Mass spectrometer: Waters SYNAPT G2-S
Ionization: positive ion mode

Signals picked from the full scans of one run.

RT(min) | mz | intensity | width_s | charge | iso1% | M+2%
14.93 | 186.057 | 6.1e2 | 3 | - | - | -
14.93 | 362.363 | 6.6e2 | 11 | - | - | -
14.93 | 506.204 | 4.7e2 | 2 | - | - | -
14.93 | 286.307 | 4.0e2 | 8 | - | - | -
14.94 | 564.260 | 7.4e2 | 2 | - | - | -
14.94 | 706.334 | 4.1e2 | 2 | - | - | -
14.94 | 515.208 | 3.9e2 | 2 | - | - | -
14.94 | 432.175 | 7.5e2 | 2 | - | - | -
14.95 | 687.189 | 5.9e2 | 7 | - | - | -
14.95 | 374.336 | 4.9e2 | 15 | - | - | -
14.95 | 400.136 | 4.5e2 | 15 | - | - | -
14.95 | 701.304 | 4.6e2 | 8 | - | - | -
14.96 | 612.172 | 6.3e2 | 16 | - | - | -
14.96 | 674.310 | 5.3e2 | 5 | - | - | -
14.97 | 359.118 | 4.8e2 | 14 | - | - | -
14.97 | 351.150 | 4.0e2 | 6 | - | - | -
14.97 | 329.103 | 4.9e2 | 4 | - | - | -
14.97 | 630.279 | 4.3e2 | 5 | - | - | -
14.97 | 516.234 | 4.1e2 | 7 | - | - | -
15.00 | 319.127 | 4.4e2 | 12 | - | - | -
15.00 | 536.157 | 4.0e2 | 5 | - | - | -
15.01 | 517.166 | 5.6e2 | 7 | - | - | -
15.01 | 714.301 | 4.7e2 | 11 | - | - | -
15.02 | 461.202 | 7.4e2 | 5 | - | - | -
15.02 | 479.209 | 7.2e2 | 10 | - | - | -
15.02 | 604.269 | 4.6e2 | 4 | - | - | -
15.05 | 674.299 | 5.7e2 | 6 | 1 | 50 | -
15.06 | 906.238 | 6.2e2 | 3 | - | - | -
15.08 | 908.252 | 5.1e2 | 7 | - | - | -
15.08 | 577.242 | 4.3e2 | 5 | - | - | -
15.08 | 430.154 | 6.1e2 | 3 | - | - | -
15.10 | 390.159 | 5.5e2 | 3 | - | - | -
15.10 | 612.181 | 4.1e2 | 3 | - | - | -
15.13 | 745.346 | 4.0e2 | 6 | - | - | -
15.13 | 643.261 | 4.0e2 | 9 | - | - | -
15.14 | 326.373 | 6.0e2 | 10 | - | - | -
15.14 | 981.263 | 5.1e2 | 5 | - | - | -
15.14 | 462.186 | 5.0e2 | 3 | - | - | -
15.15 | 982.251 | 4.8e2 | 8 | - | - | -
15.15 | 493.224 | 4.2e2 | 4 | - | - | -
15.15 | 241.268 | 5.4e2 | 1 | - | - | -
15.15 | 374.336 | 4.8e2 | 10 | - | - | -
15.16 | 981.271 | 5.7e2 | 1 | - | - | -
15.16 | 479.216 | 5.0e2 | 4 | - | - | -
15.16 | 466.222 | 5.2e2 | 8 | - | - | -
15.16 | 572.228 | 4.8e2 | 2 | - | - | -
15.16 | 309.003 | 4.4e2 | 9 | - | - | -
15.16 | 630.270 | 4.1e2 | 10 | - | - | -
15.17 | 324.144 | 6.3e2 | 3 | - | - | -
15.17 | 432.172 | 5.1e2 | 5 | - | - | -
15.18 | 836.231 | 7.2e2 | 6 | - | - | -
15.18 | 603.266 | 5.5e2 | 10 | - | - | -
15.19 | 688.189 | 6.0e2 | 4 | - | - | -
15.19 | 430.156 | 5.0e2 | 8 | - | - | -
15.19 | 329.102 | 4.3e2 | 6 | - | - | -
15.19 | 414.163 | 6.7e2 | 9 | - | - | -
15.19 | 603.276 | 4.1e2 | 5 | - | - | -
15.28 | 362.364 | 7.6e2 | 12 | - | - | -
15.28 | 281.047 | 5.4e2 | 2 | - | - | -
15.28 | 910.228 | 4.4e2 | 3 | - | - | -
15.28 | 1056.286 | 6.0e2 | 3 | 1 | 50 | -
15.28 | 444.173 | 4.1e2 | 12 | - | - | -
15.29 | 242.922 | 4.2e2 | 4 | - | - | -
15.29 | 751.209 | 4.0e2 | 4 | - | - | -
15.29 | 763.206 | 6.0e2 | 5 | - | - | -
15.32 | 158.948 | 5.2e2 | 29 | - | - | -
15.33 | 612.178 | 4.0e2 | 6 | - | - | -
15.34 | 390.163 | 4.6e2 | 35 | - | - | -
15.34 | 286.306 | 4.1e2 | 5 | - | - | -
15.34 | 199.107 | 4.5e2 | 5 | - | - | -
15.36 | 479.214 | 5.1e2 | 6 | 1 | 49 | -
15.36 | 206.992 | 4.7e2 | 6 | - | - | -
15.36 | 763.212 | 4.1e2 | 4 | - | - | -
15.41 | 432.171 | 6.7e2 | 5 | - | - | -
15.42 | 242.280 | 6.9e2 | 19 | - | - | -
15.42 | 337.137 | 5.3e2 | 10 | - | - | -
15.43 | 199.103 | 4.1e2 | 8 | - | - | -
15.47 | 306.298 | 8.2e2 | 10 | - | - | -
15.53 | 280.112 | 4.2e2 | 6 | - | - | -
15.53 | 362.365 | 5.2e2 | 15 | - | - | -
15.53 | 170.976 | 4.1e2 | 11 | - | - | -
15.55 | 415.147 | 5.8e2 | 11 | - | - | -
15.57 | 240.229 | 5.6e2 | 13 | - | - | -
15.57 | 948.268 | 4.6e2 | 11 | - | - | -
15.57 | 912.243 | 6.3e2 | 7 | 1 | 39 | -
15.57 | 542.557 | 6.3e2 | 13 | 1 | 52 | -
15.64 | 949.267 | 6.7e2 | 6 | - | - | -
15.67 | 1021.284 | 6.8e2 | 6 | 1 | 70 | -
15.67 | 762.197 | 6.5e2 | 8 | - | - | -
15.67 | 947.271 | 6.1e2 | 20 | - | - | -
15.67 | 1095.303 | 5.2e2 | 6 | 1 | 71 | -
15.67 | 1098.305 | 4.2e2 | 6 | - | - | -
15.74 | 1134.282 | 4.4e2 | 8 | - | - | -
15.75 | 149.025 | 7.7e2 | 15 | - | - | -
15.75 | 503.098 | 5.3e2 | 19 | - | - | -
15.75 | 488.202 | 3.9e2 | 11 | - | - | -
15.80 | 1022.295 | 4.2e2 | 5 | 1 | 98 | 81
15.81 | 226.104 | 4.7e2 | 13 | - | - | -
15.83 | 571.585 | 4.5e2 | 8 | - | - | -
15.83 | 149.023 | 7.5e2 | 10 | - | - | -
15.84 | 1135.287 | 6.1e2 | 11 | - | - | -
15.84 | 302.100 | 4.5e2 | 9 | - | - | -
15.85 | 341.012 | 7.5e2 | 25 | - | - | -
15.85 | 356.064 | 6.6e2 | 28 | - | - | -
15.85 | 763.206 | 4.3e2 | 13 | - | - | -
15.86 | 986.258 | 6.1e2 | 10 | - | - | -
15.94 | 326.372 | 6.0e2 | 19 | - | - | -
15.95 | 430.082 | 4.6e2 | 19 | - | - | -
15.97 | 896.765 | 3.9e2 | 7 | - | - | -
16.01 | 415.029 | 5.7e2 | 14 | 1 | 36 | -
16.01 | 346.126 | 6.4e2 | 4 | - | - | -
16.01 | 782.710 | 5.8e2 | 7 | - | - | -
16.01 | 794.705 | 4.6e2 | 6 | 1 | 46 | -
16.01 | 874.778 | 4.5e2 | 6 | 1 | 57 | -
16.01 | 710.196 | 4.4e2 | 3 | - | - | -
16.02 | 1061.273 | 5.7e2 | 23 | 1 | 33 | -
16.02 | 357.063 | 5.0e2 | 25 | - | - | -
16.02 | 414.162 | 4.7e2 | 32 | - | - | -
16.02 | 282.047 | 4.1e2 | 9 | - | - | -
16.02 | 821.732 | 4.2e2 | 4 | - | - | -
16.02 | 811.744 | 4.1e2 | 2 | - | - | -
16.02 | 835.744 | 4.0e2 | 2 | - | - | -
16.04 | 668.607 | 4.8e2 | 6 | - | - | -
16.04 | 258.276 | 4.4e2 | 4 | - | - | -
16.04 | 796.736 | 4.3e2 | 3 | - | - | -
16.05 | 820.724 | 5.1e2 | 19 | - | - | -
16.05 | 357.060 | 4.2e2 | 3 | - | - | -
16.05 | 808.725 | 5.6e2 | 21 | - | - | -
16.05 | 834.741 | 5.3e2 | 6 | - | - | -
16.05 | 896.753 | 4.8e2 | 26 | 1 | 62 | -
16.05 | 823.743 | 4.7e2 | 34 | - | - | -
16.06 | 362.365 | 7.9e2 | 4 | - | - | -
16.06 | 523.463 | 6.5e2 | 12 | - | - | -
16.06 | 794.710 | 6.5e2 | 6 | - | - | -
16.06 | 768.696 | 4.8e2 | 7 | 1 | 49 | -
16.06 | 810.736 | 4.2e2 | 4 | - | - | -
16.06 | 898.769 | 5.4e2 | 11 | 1 | 77 | -
16.06 | 796.719 | 5.4e2 | 6 | - | - | -
16.06 | 849.766 | 4.0e2 | 6 | - | - | -
16.11 | 1095.306 | 7.8e2 | 7 | - | - | -
16.11 | 947.269 | 5.0e2 | 6 | - | - | -
16.11 | 1098.303 | 4.9e2 | 4 | - | - | -
16.11 | 460.470 | 4.0e2 | 7 | - | - | -
16.11 | 1021.289 | 4.0e2 | 7 | - | - | -
16.13 | 848.761 | 5.7e2 | 9 | - | - | -
16.16 | 516.536 | 4.2e2 | 6 | - | - | -
16.17 | 522.588 | 6.4e2 | 21 | - | - | -
16.17 | 226.104 | 4.4e2 | 17 | - | - | -
16.18 | 810.740 | 6.3e2 | 28 | - | - | -
16.18 | 872.757 | 4.9e2 | 9 | - | - | -
16.18 | 549.477 | 4.2e2 | 7 | 1 | 46 | -
16.19 | 900.782 | 5.9e2 | 10 | - | - | -
16.22 | 876.783 | 6.8e2 | 32 | - | - | -
16.23 | 688.188 | 7.2e2 | 11 | - | - | -
16.23 | 848.755 | 6.3e2 | 12 | 1 | 62 | 83
16.23 | 182.080 | 5.5e2 | 11 | - | - | -
16.23 | 874.767 | 7.8e2 | 15 | - | - | -
16.23 | 984.273 | 5.7e2 | 4 | - | - | -
16.23 | 811.744 | 4.7e2 | 7 | 1 | 31 | -
16.23 | 516.232 | 4.0e2 | 4 | - | - | -
16.25 | 551.493 | 7.6e2 | 13 | 1 | 42 | -
16.25 | 796.725 | 6.5e2 | 13 | 1 | 45 | -
16.25 | 876.793 | 5.0e2 | 6 | - | - | -
16.27 | 797.727 | 5.3e2 | 25 | - | - | -
16.27 | 838.770 | 4.1e2 | 18 | - | - | -
16.27 | 762.214 | 6.8e2 | 15 | - | - | -
16.27 | 537.476 | 5.3e2 | 4 | - | - | -
16.27 | 825.760 | 4.5e2 | 7 | - | - | -
16.27 | 577.510 | 4.0e2 | 26 | - | - | -
16.28 | 911.242 | 6.1e2 | 8 | - | - | -
16.28 | 836.753 | 5.6e2 | 22 | 1 | 52 | -
16.28 | 876.770 | 5.4e2 | 14 | - | - | -
16.28 | 1135.289 | 4.8e2 | 6 | - | - | -
16.28 | 902.800 | 4.3e2 | 13 | - | - | -
16.28 | 901.785 | 4.2e2 | 22 | - | - | -
16.34 | 388.384 | 4.6e2 | 13 | - | - | -
16.35 | 822.743 | 5.3e2 | 17 | - | - | -
16.37 | 415.030 | 5.4e2 | 24 | - | - | -
16.37 | 538.148 | 4.5e2 | 10 | - | - | -
16.38 | 551.499 | 6.5e2 | 7 | - | - | -
16.38 | 902.790 | 4.3e2 | 9 | - | - | -
16.42 | 537.479 | 4.4e2 | 18 | 1 | 36 | -
16.47 | 824.751 | 4.5e2 | 3 | - | - | -
16.49 | 911.233 | 4.0e2 | 13 | - | - | -
16.50 | 182.078 | 7.0e2 | 24 | - | - | -
16.50 | 285.329 | 4.7e2 | 16 | - | - | -
16.50 | 910.252 | 6.3e2 | 9 | - | - | -
16.50 | 280.092 | 6.0e2 | 7 | - | - | -
16.51 | 824.758 | 7.3e2 | 13 | - | - | -
16.51 | 900.785 | 4.9e2 | 5 | - | - | -
16.51 | 851.772 | 4.2e2 | 11 | - | - | -
16.51 | 538.154 | 6.9e2 | 10 | - | - | -
16.61 | 876.791 | 4.2e2 | 4 | - | - | -
16.64 | 226.104 | 5.4e2 | 5 | - | - | -
16.66 | 285.333 | 5.1e2 | 4 | - | - | -
16.67 | 349.325 | 4.1e2 | 3 | - | - | -
16.67 | 501.273 | 4.0e2 | 11 | - | - | -
16.68 | 837.225 | 6.5e2 | 3 | - | - | -
16.68 | 984.242 | 6.3e2 | 1 | - | - | -
16.68 | 850.770 | 5.6e2 | 10 | - | - | -
